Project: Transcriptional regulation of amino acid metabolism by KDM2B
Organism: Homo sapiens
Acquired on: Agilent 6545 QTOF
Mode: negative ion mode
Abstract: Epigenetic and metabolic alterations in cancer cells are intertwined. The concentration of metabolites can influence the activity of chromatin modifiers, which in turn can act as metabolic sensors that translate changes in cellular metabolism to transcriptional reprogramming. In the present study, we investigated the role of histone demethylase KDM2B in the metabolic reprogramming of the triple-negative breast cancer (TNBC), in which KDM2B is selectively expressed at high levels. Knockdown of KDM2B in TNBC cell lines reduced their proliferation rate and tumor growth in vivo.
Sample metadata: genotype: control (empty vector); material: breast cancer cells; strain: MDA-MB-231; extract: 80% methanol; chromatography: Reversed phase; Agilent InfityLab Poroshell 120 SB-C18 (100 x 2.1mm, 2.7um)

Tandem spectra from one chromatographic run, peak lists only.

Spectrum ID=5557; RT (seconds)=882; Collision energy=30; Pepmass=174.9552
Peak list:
118.9649 [67] 146.9594 [999] 154.9915 [46] 160.9760 [92] 174.9556 [129]

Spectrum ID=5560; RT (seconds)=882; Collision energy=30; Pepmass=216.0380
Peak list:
75.0074 [13] 85.0125 [21] 86.0086 [103] 87.0048 [61] 111.0075 [11]
130.0153 [14] 130.9924 [10] 143.0348 [22] 152.9959 [23] 170.0354 [16]
171.0306 [139] 194.9863 [11] 197.0032 [15] 198.0274 [25] 199.0218 [52]
216.0385 [999]

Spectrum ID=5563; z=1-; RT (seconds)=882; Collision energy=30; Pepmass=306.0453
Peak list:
129.0199 [25] 130.0153 [152] 131.0123 [191] 173.0267 [142] 174.0242 [854]
175.0193 [999] 218.0311 [39] 232.0475 [22] 244.0257 [119] 245.0231 [46]
261.0437 [51] 262.0385 [194] 263.0354 [76] 264.9924 [44] 266.9869 [106]
287.0396 [197] 288.0336 [625] 289.0323 [213]

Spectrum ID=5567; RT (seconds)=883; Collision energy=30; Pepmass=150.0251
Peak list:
68.0086 [40] 85.1018 [41] 104.0195 [605] 105.0158 [999] 130.0166 [296]
131.0119 [410]

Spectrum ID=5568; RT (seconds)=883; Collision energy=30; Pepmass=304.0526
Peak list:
129.0199 [120] 130.0155 [217] 131.0123 [142] 144.0314 [111] 145.0285 [78]
172.0296 [133] 173.0269 [923] 174.0221 [999] 175.0192 [218] 192.9899 [51]
217.0329 [56] 220.9830 [100] 242.0349 [65] 243.0308 [130] 244.9831 [76]
260.0465 [88] 261.0405 [203] 262.0387 [51] 264.9880 [159] 285.0436 [80]
286.0414 [459] 287.0395 [745]

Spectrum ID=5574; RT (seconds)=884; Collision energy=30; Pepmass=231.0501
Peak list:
83.0287 [10] 86.0085 [70] 87.0053 [46] 99.9242 [43] 101.0209 [22]
102.0036 [10] 115.9194 [38] 116.9274 [19] 143.9511 [13] 144.9225 [28]
175.9410 [9] 182.9856 [16] 186.9315 [13] 190.9915 [34] 199.0250 [11]
210.9993 [30] 214.0347 [16] 218.9224 [11] 231.0516 [999]

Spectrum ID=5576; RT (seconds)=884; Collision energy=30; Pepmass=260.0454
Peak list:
128.0233 [60] 129.0198 [624] 130.0166 [999] 131.0122 [284] 216.0386 [104]
217.0329 [286] 218.0309 [102] 242.0347 [80] 243.0309 [136] 260.0465 [81]

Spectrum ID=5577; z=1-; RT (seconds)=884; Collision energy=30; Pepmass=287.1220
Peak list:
59.0126 [68] 116.9934 [18] 129.0199 [16] 143.0348 [16] 182.9856 [46]
183.9686 [10] 202.9930 [19] 206.9875 [19] 226.9918 [27] 246.9994 [32]
266.9872 [105] 287.1227 [999]

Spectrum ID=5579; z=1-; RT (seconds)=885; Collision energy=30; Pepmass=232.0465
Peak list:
86.0087 [29] 87.0052 [56] 99.9243 [33] 100.0248 [14] 101.0211 [30]
102.0037 [28] 103.0007 [9] 115.9193 [26] 116.9274 [9] 142.9910 [5]
143.9511 [11] 144.9225 [14] 186.0474 [5] 187.0431 [18] 187.9417 [9]
201.0159 [7] 204.9881 [7] 214.0347 [14] 215.0331 [6] 232.0475 [999]

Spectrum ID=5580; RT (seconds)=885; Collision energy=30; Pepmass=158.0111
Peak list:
70.9975 [21] 87.0052 [36] 89.0225 [22] 92.9947 [43] 102.9869 [71]
113.0019 [26] 114.9872 [125] 129.0199 [84] 130.0166 [987] 131.0122 [999]
158.0107 [232]

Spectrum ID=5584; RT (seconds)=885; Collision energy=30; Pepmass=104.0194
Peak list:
66.6452 [776] 71.9599 [999] 85.2091 [779] 93.9176 [714] 98.6240 [680]

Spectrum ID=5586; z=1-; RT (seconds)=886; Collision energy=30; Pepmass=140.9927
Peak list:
57.2172 [892] 57.8037 [899] 58.1517 [999] 63.9776 [862] 72.9437 [980]
81.2995 [906]

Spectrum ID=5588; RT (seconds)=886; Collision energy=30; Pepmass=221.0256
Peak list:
87.9238 [34] 89.0034 [124] 92.9939 [41] 103.9190 [47] 113.0008 [25]
130.0153 [32] 131.0120 [102] 144.0314 [26] 145.0284 [126] 154.9915 [70]
173.0227 [31] 174.0240 [361] 175.0191 [999] 176.0185 [63] 180.9923 [21]
184.8760 [21] 185.8743 [42] 191.0141 [55] 203.0149 [36]

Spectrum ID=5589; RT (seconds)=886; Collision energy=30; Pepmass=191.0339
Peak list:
58.9932 [48] 87.9238 [55] 102.9472 [999] 103.9190 [52] 130.0167 [30]
146.9372 [333] 170.9859 [26]

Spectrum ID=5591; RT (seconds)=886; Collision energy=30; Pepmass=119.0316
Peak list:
54.0406 [999] 70.4413 [948] 73.5604 [940] 93.2163 [979] 105.2981 [918]

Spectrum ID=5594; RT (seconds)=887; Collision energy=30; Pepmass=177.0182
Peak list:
62.9874 [89] 71.0287 [77] 81.0034 [74] 92.9946 [653] 113.0009 [999]
130.0167 [157] 131.0139 [458] 132.0124 [706] 146.9610 [89] 147.9631 [87]
148.9651 [91] 156.9910 [137] 177.0172 [233]

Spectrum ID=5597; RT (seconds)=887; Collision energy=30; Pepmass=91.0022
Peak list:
56.9403 [817] 60.7366 [792] 71.1487 [999]

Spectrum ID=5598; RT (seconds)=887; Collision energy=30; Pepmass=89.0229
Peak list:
60.9915 [75] 63.1203 [64] 70.1841 [67] 89.0232 [999]

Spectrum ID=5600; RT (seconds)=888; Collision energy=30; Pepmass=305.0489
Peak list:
70.9431 [49] 130.0152 [174] 131.0126 [131] 145.0285 [49] 154.9915 [35]
173.0271 [409] 174.0222 [999] 175.0194 [518] 181.0061 [31] 216.9874 [39]
218.0311 [37] 220.9830 [42] 243.0297 [89] 244.0251 [76] 244.9831 [63]
261.0439 [96] 262.0383 [143] 264.9866 [73] 284.9979 [37] 286.0417 [92]
287.0396 [519] 288.0337 [450]

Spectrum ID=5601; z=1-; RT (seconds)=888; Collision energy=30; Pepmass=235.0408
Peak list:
87.0052 [55] 89.0042 [100] 102.0036 [177] 102.9999 [999] 103.9180 [137]
104.0196 [94] 105.0159 [86] 131.0123 [122] 150.9999 [65] 159.0084 [129]
166.9917 [75] 170.9858 [102] 174.0222 [180] 175.0193 [60] 188.0396 [351]
189.0364 [656] 191.0141 [57] 194.9863 [169] 214.9941 [323] 216.0386 [89]
217.0336 [510] 218.0315 [845]

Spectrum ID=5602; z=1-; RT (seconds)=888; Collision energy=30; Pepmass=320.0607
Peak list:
130.0167 [326] 131.0123 [435] 173.0270 [158] 174.0242 [978] 175.0193 [999]
187.0431 [141] 188.0392 [732] 189.0360 [751] 214.9943 [207] 240.9918 [142]
254.9865 [160] 258.0454 [203] 276.0550 [294] 281.0017 [166] 287.0396 [153]
288.0329 [494] 289.0334 [186] 290.9868 [148] 298.9918 [252] 301.0522 [341]
302.0502 [794] 303.0488 [368]

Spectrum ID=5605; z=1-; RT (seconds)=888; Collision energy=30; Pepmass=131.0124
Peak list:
50.4203 [658] 59.1124 [672] 63.1999 [641] 72.3150 [999] 91.0350 [828]
117.2374 [800] 131.0123 [999]

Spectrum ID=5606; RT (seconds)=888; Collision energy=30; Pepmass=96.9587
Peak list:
78.9574 [913] 79.9557 [56] 96.9584 [999]

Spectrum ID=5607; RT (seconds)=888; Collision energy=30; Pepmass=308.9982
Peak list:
437.0593 [762] 485.0247 [777] 597.9024 [840] 1585.6624 [999]

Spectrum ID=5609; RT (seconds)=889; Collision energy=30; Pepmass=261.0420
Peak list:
129.0198 [267] 130.0167 [999] 131.0123 [626] 216.0386 [28] 217.0327 [171]
218.0309 [274] 219.0267 [39] 243.0305 [100] 244.0291 [88] 261.0435 [102]

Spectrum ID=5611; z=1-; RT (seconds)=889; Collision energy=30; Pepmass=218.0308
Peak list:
86.0086 [29] 87.0051 [66] 131.0123 [6] 144.0313 [29] 145.0284 [26]
171.0324 [5] 172.0274 [83] 173.0224 [80] 200.0194 [27] 201.0159 [10]
218.0311 [999]

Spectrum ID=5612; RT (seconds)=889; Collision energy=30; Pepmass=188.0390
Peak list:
57.9968 [147] 58.9931 [157] 99.9244 [87] 100.9518 [999] 101.9900 [84]
118.9931 [96] 125.0959 [90] 130.0167 [77] 141.8673 [131] 144.9421 [484]
169.0075 [88] 182.1666 [85]

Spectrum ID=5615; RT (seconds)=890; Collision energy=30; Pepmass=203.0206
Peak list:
129.0198 [73] 130.0153 [170] 157.0152 [324] 158.0108 [999] 160.0268 [21]

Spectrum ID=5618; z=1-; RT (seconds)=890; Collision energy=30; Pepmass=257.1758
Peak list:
65.0644 [12] 92.9947 [24] 129.0185 [14] 140.9962 [17] 152.9959 [25]
170.9857 [17] 173.0033 [20] 192.9874 [18] 195.1749 [225] 208.9847 [22]
213.1848 [24] 216.9915 [75] 228.9901 [21] 236.9969 [31] 239.1642 [615]
240.1671 [51] 257.1749 [999]

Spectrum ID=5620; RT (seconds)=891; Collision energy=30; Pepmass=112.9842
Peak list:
68.9943 [999] 72.0735 [26] 112.9837 [61]

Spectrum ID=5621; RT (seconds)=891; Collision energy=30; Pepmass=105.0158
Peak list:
53.1680 [127] 53.6027 [136] 69.4834 [154] 69.7923 [999] 73.1047 [115]
78.8046 [163] 88.1102 [153] 93.7926 [120]

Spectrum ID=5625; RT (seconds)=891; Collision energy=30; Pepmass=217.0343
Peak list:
86.0085 [56] 87.0052 [55] 130.0153 [6] 139.0335 [5] 143.0348 [12]
144.0319 [33] 152.9959 [6] 154.0097 [6] 171.0302 [42] 172.0273 [119]
197.0006 [6] 199.0229 [29] 200.0194 [33] 217.0329 [999]

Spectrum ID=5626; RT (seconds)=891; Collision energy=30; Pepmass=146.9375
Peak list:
72.9449 [240] 87.9238 [482] 102.9472 [999]

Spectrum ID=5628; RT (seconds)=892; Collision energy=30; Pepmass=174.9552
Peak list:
118.9648 [84] 146.9594 [999] 154.9919 [53] 160.9760 [101] 174.9559 [120]

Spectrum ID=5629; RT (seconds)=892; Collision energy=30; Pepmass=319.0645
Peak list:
130.0167 [224] 131.0123 [139] 171.1385 [210] 173.0270 [383] 174.0240 [999]
175.0189 [422] 187.0431 [193] 188.0397 [530] 189.0364 [327] 194.9888 [145]
214.9913 [203] 232.9858 [182] 257.0458 [116] 275.0573 [200] 276.0550 [305]
278.9853 [444] 286.0413 [119] 287.0396 [229] 288.0339 [207] 298.9918 [391]
301.0564 [527] 302.0488 [509]

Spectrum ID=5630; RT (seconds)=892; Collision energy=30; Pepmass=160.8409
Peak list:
57.0329 [31] 73.0277 [24] 99.0434 [55] 105.0159 [46] 116.9274 [93]
120.9890 [45] 131.0123 [26] 131.9835 [68] 132.9802 [164] 146.9593 [34]
158.9362 [36] 160.8404 [999]

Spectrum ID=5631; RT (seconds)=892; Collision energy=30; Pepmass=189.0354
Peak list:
57.9968 [232] 58.9932 [388] 72.9437 [108] 80.9087 [63] 99.9244 [60]
100.9518 [999] 101.9501 [457] 104.0196 [74] 128.9948 [75] 140.9946 [63]
142.1578 [62] 144.0314 [85] 144.9423 [313] 145.9406 [207] 169.0075 [121]

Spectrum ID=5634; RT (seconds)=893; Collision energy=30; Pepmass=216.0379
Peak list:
57.0231 [10] 59.0125 [15] 72.0057 [10] 73.0733 [10] 85.0125 [24]
86.0086 [92] 87.0052 [36] 111.0075 [14] 143.0348 [32] 152.9959 [14]
157.0115 [12] 170.0333 [11] 171.0301 [111] 176.9949 [11] 197.0032 [24]
198.0274 [18] 199.0217 [67] 216.0385 [999]

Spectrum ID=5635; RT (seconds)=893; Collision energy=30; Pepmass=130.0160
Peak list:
78.9328 [996] 104.0508 [980] 125.0269 [999]

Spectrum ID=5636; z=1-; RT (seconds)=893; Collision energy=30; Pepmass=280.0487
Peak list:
78.0535 [79] 130.0154 [627] 131.0123 [999] 148.0262 [439] 149.0239 [559]
214.9913 [104] 217.0329 [284] 218.0315 [876] 219.0260 [560] 233.0431 [235]
240.9883 [198] 260.9957 [153] 262.0387 [129]

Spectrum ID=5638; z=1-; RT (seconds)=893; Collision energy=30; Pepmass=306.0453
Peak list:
130.0167 [147] 131.0122 [249] 145.0285 [45] 173.0274 [130] 174.0243 [926]
175.0193 [999] 201.0159 [22] 216.9905 [21] 218.0311 [47] 219.0269 [29]
244.0249 [123] 245.0231 [67] 261.0437 [54] 262.0384 [173] 263.0337 [102]
266.9877 [83] 284.9979 [34] 287.0394 [266] 288.0338 [696] 289.0328 [254]

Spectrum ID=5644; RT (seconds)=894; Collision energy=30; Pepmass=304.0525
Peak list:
129.0199 [80] 130.0162 [183] 131.0123 [119] 144.0314 [67] 145.0285 [123]
154.9915 [69] 172.0296 [144] 173.0270 [892] 174.0221 [999] 175.0193 [227]
216.9905 [100] 243.0308 [80] 244.9831 [112] 258.0415 [86] 260.0465 [114]
261.0433 [171] 262.0387 [84] 264.9924 [104] 282.9825 [60] 284.9979 [62]
286.0410 [513] 287.0392 [794]

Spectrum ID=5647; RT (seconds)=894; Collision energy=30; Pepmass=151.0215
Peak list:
92.9275 [52] 104.0196 [128] 105.0158 [999] 130.0167 [109] 131.0124 [332]
131.9633 [30]

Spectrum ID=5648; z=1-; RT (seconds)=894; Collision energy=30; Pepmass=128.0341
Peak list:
69.5587 [205] 70.7480 [190] 95.6355 [205] 102.7474 [210] 128.0348 [999]

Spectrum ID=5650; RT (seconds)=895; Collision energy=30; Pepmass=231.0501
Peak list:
85.0125 [10] 86.0085 [53] 87.0051 [44] 99.9245 [54] 101.0209 [32]
102.0036 [15] 115.9194 [33] 116.9946 [11] 130.0167 [9] 143.9511 [21]
144.9225 [10] 146.0811 [9] 182.9856 [17] 186.9340 [14] 187.8708 [18]
190.9915 [29] 199.0250 [8] 200.0194 [11] 210.9993 [32] 214.0347 [17]
231.0516 [999]

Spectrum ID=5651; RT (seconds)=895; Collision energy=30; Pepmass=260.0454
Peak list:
128.0233 [48] 129.0198 [598] 130.0167 [999] 131.0123 [289] 216.0384 [96]
217.0329 [272] 218.0309 [96] 242.0345 [66] 243.0309 [126] 260.0463 [79]

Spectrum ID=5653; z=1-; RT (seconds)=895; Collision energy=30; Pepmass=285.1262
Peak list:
59.0125 [20] 63.9169 [13] 78.9574 [296] 93.0330 [73] 157.0078 [22]
172.9994 [105] 180.9900 [19] 216.9874 [45] 224.9972 [15] 239.2027 [25]
244.9825 [77] 264.9867 [65] 285.1257 [999]

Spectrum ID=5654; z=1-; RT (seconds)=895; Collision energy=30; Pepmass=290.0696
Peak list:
72.9455 [61] 129.0199 [126] 130.0165 [587] 131.0120 [684] 143.0348 [87]
144.0313 [855] 145.0283 [999] 158.0486 [84] 159.0445 [63] 166.9917 [74]
186.9989 [258] 204.9881 [76] 207.0044 [76] 217.0359 [63] 228.9901 [108]
244.0257 [174] 245.0267 [85] 246.0626 [265] 247.0583 [142] 248.9960 [149]
270.9797 [114] 290.0662 [57]

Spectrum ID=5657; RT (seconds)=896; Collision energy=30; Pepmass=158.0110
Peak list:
87.0052 [22] 92.9939 [22] 97.0644 [21] 102.9869 [63] 105.0159 [27]
113.0019 [24] 114.9878 [75] 129.0199 [97] 130.0153 [905] 131.0123 [999]
158.0108 [230]

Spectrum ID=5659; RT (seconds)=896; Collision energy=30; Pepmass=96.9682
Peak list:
78.9574 [999] 79.9557 [54]

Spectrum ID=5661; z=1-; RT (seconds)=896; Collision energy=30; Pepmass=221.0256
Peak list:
72.1014 [41] 89.0036 [148] 92.9939 [37] 103.9190 [50] 112.9997 [32]
130.0153 [71] 131.0124 [125] 144.0314 [28] 145.0287 [96] 154.9921 [88]
157.0059 [27] 173.0248 [27] 174.0241 [348] 175.0192 [999] 176.0168 [87]
185.8743 [51] 190.0189 [23] 191.0141 [66] 200.9970 [22] 202.0199 [21]
203.0149 [31]

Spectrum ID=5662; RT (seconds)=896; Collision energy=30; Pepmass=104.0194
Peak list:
52.8470 [862] 54.4921 [763] 56.6443 [740] 61.9635 [919] 69.8756 [999]
90.0130 [760]

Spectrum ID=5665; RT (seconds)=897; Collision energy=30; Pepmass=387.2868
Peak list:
75.0074 [96] 76.9380 [44] 102.0545 [999] 201.9899 [51] 223.0002 [49]
240.8854 [46] 243.0057 [143] 263.0110 [95] 282.9825 [105] 283.2762 [112]
286.9981 [56] 306.9796 [61] 326.9870 [101] 346.9902 [94] 366.9744 [277]
381.8102 [46]

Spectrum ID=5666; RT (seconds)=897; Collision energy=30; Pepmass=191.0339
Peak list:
58.9932 [39] 87.9238 [47] 102.9472 [999] 103.9190 [45] 130.0154 [35]
146.9373 [319]

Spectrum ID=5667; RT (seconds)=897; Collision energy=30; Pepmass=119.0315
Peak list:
64.3348 [787] 72.9467 [999] 93.4746 [755]

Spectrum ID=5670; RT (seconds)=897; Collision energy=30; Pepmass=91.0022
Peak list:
50.1036 [372] 63.0491 [356] 71.3255 [999] 74.8143 [364] 78.8305 [396]
80.5489 [362]

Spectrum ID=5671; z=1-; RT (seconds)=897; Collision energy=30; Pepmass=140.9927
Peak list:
50.2787 [999] 70.1992 [915] 73.2330 [873]

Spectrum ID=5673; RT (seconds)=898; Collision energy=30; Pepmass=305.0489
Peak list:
129.0199 [32] 130.0166 [143] 131.0123 [151] 145.0285 [47] 154.9915 [32]
173.0267 [399] 174.0242 [999] 175.0192 [521] 181.0084 [42] 216.9905 [35]
218.0311 [46] 220.9830 [40] 243.0298 [105] 244.0294 [91] 244.9831 [60]
261.0432 [115] 262.0378 [163] 264.9908 [87] 284.9979 [35] 286.0409 [130]
287.0394 [548] 288.0336 [432]

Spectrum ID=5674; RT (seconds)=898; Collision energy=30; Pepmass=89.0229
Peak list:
59.0125 [102] 65.9393 [64] 72.9432 [86] 89.0233 [999]

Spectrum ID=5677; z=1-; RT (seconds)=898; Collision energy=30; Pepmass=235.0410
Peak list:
89.0042 [79] 102.0036 [172] 102.9997 [999] 103.9190 [97] 104.0196 [94]
105.0159 [92] 131.0123 [111] 144.0331 [42] 150.9999 [82] 159.0082 [187]
171.0070 [70] 173.0270 [86] 174.0243 [167] 175.0193 [58] 188.0391 [350]
189.0359 [565] 194.9863 [112] 214.9940 [297] 216.0356 [58] 217.0330 [582]
218.0314 [750]

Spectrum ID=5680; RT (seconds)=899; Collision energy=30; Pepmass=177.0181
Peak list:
57.9805 [91] 83.0775 [94] 92.9946 [999] 113.0007 [814] 131.0137 [469]
131.8283 [79] 132.0120 [920] 133.0921 [78] 141.8657 [110] 145.0285 [205]
177.0172 [379]

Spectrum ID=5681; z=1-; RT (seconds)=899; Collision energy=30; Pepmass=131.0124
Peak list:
54.9220 [881] 58.5083 [999] 112.1489 [926] 113.9571 [950]

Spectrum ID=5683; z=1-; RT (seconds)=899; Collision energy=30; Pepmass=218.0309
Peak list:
86.0084 [23] 87.0051 [62] 144.0313 [29] 145.0287 [19] 171.0303 [9]
172.0275 [80] 173.0242 [68] 199.0224 [8] 200.0193 [25] 201.0159 [12]
218.0311 [999]
